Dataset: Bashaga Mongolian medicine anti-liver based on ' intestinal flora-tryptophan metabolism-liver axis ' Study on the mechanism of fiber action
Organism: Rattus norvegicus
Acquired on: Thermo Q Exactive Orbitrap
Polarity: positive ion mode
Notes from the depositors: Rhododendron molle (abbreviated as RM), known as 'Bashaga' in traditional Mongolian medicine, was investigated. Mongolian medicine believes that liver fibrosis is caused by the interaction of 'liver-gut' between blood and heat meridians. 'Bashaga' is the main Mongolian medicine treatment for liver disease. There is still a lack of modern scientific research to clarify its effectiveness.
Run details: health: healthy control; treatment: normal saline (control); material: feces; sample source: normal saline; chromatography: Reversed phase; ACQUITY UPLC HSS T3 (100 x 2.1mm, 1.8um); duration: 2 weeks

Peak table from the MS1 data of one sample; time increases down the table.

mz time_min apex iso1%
364.212 3.15 3.4e5 -
376.223 3.15 3.3e5 -
111.522 3.15 3.1e5 -
232.191 3.19 1.8e6 -
315.123 3.19 1.5e6 -
344.255 3.19 1.4e6 -
274.108 3.19 1.1e6 -
297.113 3.19 1.1e6 -
313.119 3.19 8.5e5 -
155.991 3.19 5.3e5 -
389.171 3.19 5.2e5 -
102.092 3.19 2.1e5 -
197.081 3.22 1.1e6 -
243.123 3.22 1.0e6 -
269.137 3.22 8.4e5 -
229.144 3.22 7.3e5 -
283.116 3.22 6.2e5 -
173.133 3.22 5.2e5 -
262.156 3.22 4.4e5 -
460.274 3.22 4.1e5 -
224.092 3.22 4.1e5 -
208.134 3.22 3.9e5 -
151.076 3.22 3.1e5 -
236.092 3.22 2.6e5 -
177.128 3.26 2.0e6 -
588.410 3.26 1.6e6 -
145.102 3.26 1.6e6 -
181.123 3.26 1.6e6 -
165.983 3.26 1.6e6 -
144.175 3.26 1.5e6 -
149.133 3.26 1.2e6 -
378.239 3.26 1.1e6 -
150.059 3.26 1.1e6 -
131.086 3.26 1.1e6 -
149.096 3.26 1.1e6 -
487.350 3.26 7.2e5 -
409.270 3.26 6.7e5 -
223.133 3.26 6.6e5 -
311.147 3.26 6.0e5 -
245.139 3.26 5.9e5 -
271.154 3.26 5.4e5 -
324.192 3.26 5.4e5 -
318.182 3.26 4.9e5 -
166.991 3.26 4.7e5 -
107.086 3.26 4.4e5 -
181.086 3.26 4.1e5 -
153.091 3.26 3.9e5 -
246.207 3.26 3.8e5 -
173.097 3.26 3.5e5 -
123.081 3.26 3.4e5 -
429.247 3.26 3.3e5 -
241.107 3.26 3.3e5 -
193.086 3.26 3.3e5 -
176.071 3.26 3.2e5 -
125.060 3.26 3.1e5 -
368.243 3.26 3.1e5 -
433.328 3.26 3.0e5 -
161.060 3.26 2.7e5 -
185.118 3.26 2.7e5 -
150.027 3.26 2.7e5 -
132.081 3.26 2.2e5 -
154.997 3.26 1.9e5 -
413.302 3.29 1.8e6 26
225.124 3.29 1.7e6 -
147.117 3.29 1.6e6 -
484.303 3.29 1.5e6 24
252.160 3.29 1.4e6 -
475.340 3.29 1.3e6 -
385.221 3.29 1.3e6 -
250.181 3.29 1.3e6 -
466.292 3.29 1.0e6 -
167.107 3.29 8.5e5 -
417.157 3.29 8.1e5 -
241.144 3.29 6.9e5 -
165.128 3.29 5.2e5 -
175.112 3.29 5.2e5 -
331.227 3.29 5.1e5 -
243.159 3.29 4.8e5 -
347.222 3.29 4.5e5 -
167.999 3.29 3.5e5 -
304.191 3.29 3.2e5 -
329.212 3.29 2.8e5 -
309.132 3.29 2.7e5 -
336.218 3.29 2.4e5 -
459.345 3.29 2.1e5 -
164.523 3.33 1.9e6 -
287.012 3.33 1.7e6 -
324.090 3.33 7.6e5 -
328.039 3.33 6.4e5 -
199.132 3.33 6.2e5 -
423.762 3.33 4.9e5 -
208.097 3.33 4.1e5 -
367.249 3.33 3.3e5 -
221.118 3.33 2.7e5 -
351.228 3.33 2.6e5 -
161.096 3.36 8.9e5 -
137.096 3.36 8.4e5 -
266.139 3.36 8.2e5 -
151.112 3.36 7.3e5 -
286.238 3.36 7.0e5 -
260.222 3.36 5.2e5 -
117.070 3.36 4.3e5 -
480.306 3.36 3.9e5 -
392.255 3.36 3.7e5 -
266.176 3.36 3.7e5 -
225.112 3.40 2.1e6 -
119.086 3.40 2.0e6 -
394.280 3.40 1.4e6 -
231.138 3.40 1.4e6 -
270.043 3.40 1.3e6 -
207.102 3.40 1.1e6 -
165.091 3.40 1.0e6 -
209.154 3.40 1.0e6 -
379.306 3.40 9.9e5 -
265.144 3.40 7.7e5 -
227.165 3.40 7.2e5 -
470.266 3.40 6.8e5 -
138.996 3.40 6.5e5 -
330.264 3.40 5.8e5 -
283.155 3.40 5.8e5 -
265.191 3.40 5.5e5 -
401.288 3.40 5.4e5 -
191.143 3.40 4.9e5 -
365.254 3.40 4.7e5 -
163.148 3.40 4.7e5 -
291.171 3.40 4.3e5 -
185.133 3.40 3.9e5 -
280.191 3.40 3.9e5 -
290.175 3.40 3.5e5 -
361.295 3.40 3.4e5 -
223.097 3.40 3.3e5 -
264.196 3.40 2.7e5 -
143.086 3.40 2.7e5 -
155.988 3.40 2.3e5 -
109.023 3.43 2.0e6 -
205.159 3.43 1.8e6 -
450.297 3.43 1.4e6 24
187.149 3.43 1.3e6 -
158.191 3.43 1.0e6 -
255.159 3.43 1.0e6 -
177.164 3.43 9.1e5 -
175.148 3.43 6.8e5 -
195.994 3.43 5.8e5 -
446.297 3.43 4.9e5 -
293.186 3.43 4.6e5 -
224.038 3.43 4.1e5 -
374.244 3.43 3.2e5 -
279.207 3.43 2.9e5 -
384.239 3.43 2.6e5 -
237.149 3.47 1.0e6 -
331.118 3.47 1.0e6 -
241.180 3.47 1.0e6 -
253.144 3.47 9.7e5 -
311.092 3.47 9.6e5 -
349.259 3.47 8.5e5 -
303.171 3.47 8.4e5 -
235.133 3.47 8.2e5 -
365.196 3.47 7.9e5 -
218.212 3.47 7.9e5 -
285.112 3.47 7.8e5 -
532.270 3.47 6.5e5 -
161.133 3.47 6.1e5 -
346.259 3.47 5.6e5 -
214.217 3.47 3.7e5 -
363.238 3.47 2.5e5 -
301.180 3.47 2.2e5 -
226.108 3.50 2.1e6 -
313.238 3.50 1.3e6 -
482.324 3.50 1.1e6 -
439.318 3.50 1.1e6 23
331.248 3.50 9.6e5 -
282.121 3.50 9.2e5 -
446.312 3.50 8.7e5 -
317.211 3.50 8.3e5 -
435.287 3.50 5.2e5 -
344.280 3.50 4.9e5 -
207.066 3.50 4.8e5 -
625.360 3.50 4.2e5 -
133.065 3.50 4.2e5 -
415.267 3.50 3.6e5 -
195.102 3.50 3.4e5 -
179.143 3.50 3.4e5 -
249.113 3.50 3.4e5 -
441.264 3.50 3.2e5 -
416.301 3.50 2.7e5 -
345.243 3.54 1.8e6 -
426.064 3.54 1.5e6 -
168.102 3.54 6.0e5 -
288.217 3.54 3.9e5 -
121.065 3.54 2.9e5 -
621.293 3.57 1.8e6 -
385.037 3.57 1.8e6 -
206.082 3.57 1.7e6 -
383.205 3.57 9.3e5 -
371.242 3.57 8.2e5 -
448.281 3.57 7.8e5 -
432.297 3.57 6.9e5 -
398.311 3.57 6.0e5 -
428.302 3.57 5.1e5 -
177.091 3.57 3.5e5 -
157.102 3.57 3.3e5 -
127.076 3.57 2.5e5 -
367.227 3.57 2.3e5 -
347.243 3.61 1.8e6 -
430.317 3.61 1.8e6 44
295.227 3.61 1.3e6 25
329.233 3.61 1.3e6 -
445.295 3.61 1.1e6 -
447.311 3.61 9.6e5 22
413.252 3.61 9.2e5 -
251.128 3.61 8.9e5 -
307.191 3.61 8.9e5 -
415.319 3.61 8.2e5 -
427.283 3.61 8.1e5 25
473.327 3.61 7.8e5 -
351.217 3.61 7.7e5 -
325.201 3.61 7.4e5 -
349.202 3.61 7.1e5 -
453.298 3.61 7.0e5 -
623.308 3.61 6.9e5 -
281.175 3.61 6.4e5 -
273.185 3.61 6.3e5 -
289.180 3.61 6.3e5 -
263.165 3.61 6.1e5 -
463.306 3.61 6.0e5 -
421.259 3.61 5.7e5 -
135.081 3.61 5.6e5 -
425.305 3.61 5.6e5 -
441.300 3.61 5.4e5 -
443.280 3.61 5.2e5 -
247.133 3.61 5.0e5 -
125.097 3.61 4.8e5 -
457.295 3.61 4.8e5 -
449.327 3.61 4.7e5 -
477.321 3.61 4.7e5 -
301.217 3.61 4.6e5 -
475.306 3.61 4.5e5 -
461.289 3.61 4.4e5 -
303.160 3.61 4.4e5 -
425.216 3.61 4.3e5 -
331.191 3.61 4.3e5 -
407.206 3.61 4.3e5 -
339.179 3.61 4.3e5 -
205.123 3.61 4.3e5 -
245.154 3.61 4.3e5 -
295.153 3.61 4.2e5 -
427.232 3.61 4.1e5 -
461.327 3.61 4.0e5 -
491.338 3.61 4.0e5 -
215.144 3.61 3.9e5 -
249.185 3.61 3.8e5 -
357.243 3.61 3.8e5 -
219.175 3.61 3.7e5 -
439.285 3.61 3.5e5 -
303.196 3.61 3.4e5 -
171.102 3.61 3.4e5 -
433.221 3.61 3.4e5 -
401.162 3.61 3.4e5 -
261.149 3.61 3.2e5 -
299.201 3.61 3.1e5 -
123.117 3.61 3.1e5 -
343.212 3.61 3.1e5 -
381.190 3.61 3.0e5 -
377.233 3.61 3.0e5 -
433.333 3.61 3.0e5 -
425.267 3.61 3.0e5 -
401.233 3.61 2.9e5 -
337.163 3.61 2.7e5 -
217.159 3.61 2.6e5 -
367.248 3.61 2.6e5 -
269.191 3.61 2.4e5 -
171.117 3.61 2.3e5 -
321.206 3.61 2.3e5 -
375.253 3.61 2.3e5 -
143.107 3.61 2.3e5 -
141.091 3.61 2.3e5 -
415.285 3.61 2.3e5 -
305.211 3.61 2.2e5 -
275.201 3.64 1.9e6 20
321.181 3.64 1.7e6 -
474.261 3.64 1.7e6 -
417.333 3.64 1.6e6 24
150.092 3.64 1.4e6 -
464.312 3.64 1.1e6 37
337.238 3.64 1.1e6 19
277.217 3.64 1.1e6 -
476.301 3.64 9.6e5 -
335.222 3.64 9.4e5 -
319.227 3.64 9.0e5 -
265.180 3.64 8.6e5 -
472.244 3.64 8.5e5 -
247.170 3.64 7.6e5 -
353.233 3.64 7.5e5 -
147.081 3.64 6.8e5 -
355.248 3.64 5.9e5 -
399.272 3.64 5.6e5 -
577.302 3.64 5.5e5 -
315.196 3.64 5.5e5 -
283.191 3.64 5.5e5 -
375.265 3.64 5.2e5 -
315.232 3.64 5.2e5 -
376.212 3.64 5.1e5 -
395.242 3.64 4.8e5 -
386.290 3.64 4.6e5 -
341.195 3.64 4.6e5 -
217.123 3.64 4.5e5 -
109.102 3.64 4.4e5 -
469.294 3.64 4.4e5 -
271.206 3.64 4.4e5 -
419.243 3.64 4.3e5 -
263.128 3.64 4.3e5 -
305.176 3.64 4.3e5 -
333.243 3.64 4.0e5 -
473.290 3.64 3.8e5 -
409.221 3.64 3.8e5 -
341.269 3.64 3.7e5 -
299.185 3.64 3.5e5 -
287.164 3.64 3.4e5 -
201.128 3.64 3.3e5 -
279.196 3.64 3.3e5 -
273.222 3.64 3.2e5 -
363.179 3.64 3.1e5 -
155.107 3.64 3.1e5 -
487.342 3.64 3.0e5 -
281.138 3.64 3.0e5 -
375.217 3.64 2.9e5 -
477.284 3.64 2.7e5 -
491.300 3.64 2.7e5 -
459.274 3.64 2.6e5 -
167.071 3.64 2.6e5 -
153.055 3.64 2.5e5 -
259.133 3.64 2.5e5 -
493.316 3.64 2.2e5 -
401.338 3.68 2.1e6 -
349.238 3.68 1.4e6 -
494.311 3.68 1.3e6 -
219.138 3.68 1.3e6 -
241.180 3.68 6.7e5 -
305.248 3.68 4.3e5 -
359.222 3.68 2.9e5 -
361.238 3.68 2.9e5 -
107.050 3.68 2.2e5 -
466.328 3.72 1.9e6 -
327.217 3.72 1.6e6 -
429.300 3.72 1.4e6 24
333.206 3.72 1.3e6 22
517.329 3.72 1.3e6 -
251.201 3.72 1.0e6 -
359.270 3.72 9.8e5 -
269.211 3.72 8.9e5 -
321.243 3.72 8.8e5 -
411.236 3.72 8.8e5 -
323.259 3.72 7.6e5 -
419.291 3.72 7.4e5 -
369.243 3.72 7.2e5 -
467.277 3.72 7.0e5 -
459.311 3.72 6.7e5 -
385.238 3.72 6.2e5 -
397.257 3.72 5.9e5 -
297.169 3.72 5.8e5 -
360.274 3.72 5.8e5 -
323.185 3.72 5.8e5 -
405.192 3.72 5.8e5 -
505.316 3.72 5.6e5 -
457.332 3.72 5.5e5 -
303.232 3.72 5.3e5 -
421.307 3.72 5.1e5 -
401.269 3.72 4.9e5 -
287.201 3.72 4.8e5 -
391.210 3.72 4.4e5 -
388.257 3.72 3.6e5 -
563.357 3.72 3.5e5 -
503.300 3.72 3.5e5 -
337.201 3.72 3.1e5 -
565.372 3.72 3.1e5 -
432.320 3.72 3.1e5 -
289.216 3.72 3.0e5 -
479.300 3.72 2.8e5 -
435.237 3.72 2.8e5 -
261.185 3.72 2.8e5 -
114.074 3.72 2.7e5 -
445.332 3.72 2.6e5 -
385.293 3.72 2.5e5 -
194.118 3.72 2.3e5 -
432.242 3.75 9.6e5 30
321.170 3.75 4.3e5 -
403.354 3.75 3.8e5 -
607.313 3.75 3.4e5 -
246.243 3.79 1.1e6 -
239.128 3.79 5.8e5 -
363.311 3.79 3.5e5 -
456.260 3.79 2.3e5 -
136.062 3.79 1.8e5 -
431.280 3.79 1.5e5 -
176.071 3.82 1.9e6 -
110.522 3.82 1.8e6 -
130.065 3.82 1.5e6 -
405.264 3.82 1.4e6 29
167.013 3.82 1.1e6 -
122.548 3.82 1.0e6 -
